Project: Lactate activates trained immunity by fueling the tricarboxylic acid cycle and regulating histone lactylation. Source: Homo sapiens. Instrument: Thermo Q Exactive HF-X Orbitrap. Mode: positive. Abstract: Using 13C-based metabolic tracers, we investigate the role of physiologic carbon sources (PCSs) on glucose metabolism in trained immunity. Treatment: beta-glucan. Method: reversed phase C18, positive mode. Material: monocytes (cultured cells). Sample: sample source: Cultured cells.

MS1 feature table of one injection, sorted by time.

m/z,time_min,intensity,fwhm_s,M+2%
580.2691,9.65,5.8e4,6,-
578.3807,9.68,1.7e5,5,-
536.4673,9.68,9.6e4,6,-
550.3502,9.73,1.5e5,7,-
642.3743,9.73,9.4e4,10,-
498.4514,9.73,8.8e4,10,-
623.4997,9.73,4.5e4,10,-
534.3529,9.75,1.7e5,4,-
561.5347,9.75,1.7e5,4,-
435.3674,9.75,1.6e5,8,-
606.4124,9.75,1.5e5,5,-
479.3943,9.75,1.0e5,8,-
441.3169,9.75,1.0e5,4,-
447.7784,9.75,7.9e4,13,-
556.3385,9.75,7.5e4,7,-
604.3962,9.75,7.3e4,7,-
567.4453,9.75,6.0e4,5,-
421.2492,9.75,5.6e4,7,-
611.4718,9.75,5.5e4,8,-
576.3649,9.77,1.7e5,8,-
514.3771,9.77,1.6e5,5,-
589.4277,9.77,1.5e5,5,-
458.2322,9.77,1.2e5,7,-
633.4532,9.77,9.5e4,8,-
552.2719,9.77,6.7e4,5,-
424.7576,9.77,6.4e4,8,-
538.3870,9.79,8.0e4,7,-
584.2972,9.79,6.0e4,8,-
454.7865,9.81,1.7e5,7,-
645.3799,9.81,1.6e5,4,-
594.4129,9.81,1.1e5,7,-
397.2919,9.81,1.1e5,4,-
425.2867,9.81,9.4e4,5,-
618.4126,9.81,8.2e4,8,-
421.7819,9.84,1.5e5,5,-
547.2213,9.84,9.1e4,8,-
401.3024,9.84,8.8e4,5,-
525.1907,9.84,8.7e4,11,-
538.4818,9.84,8.7e4,5,-
440.7626,9.84,8.0e4,5,-
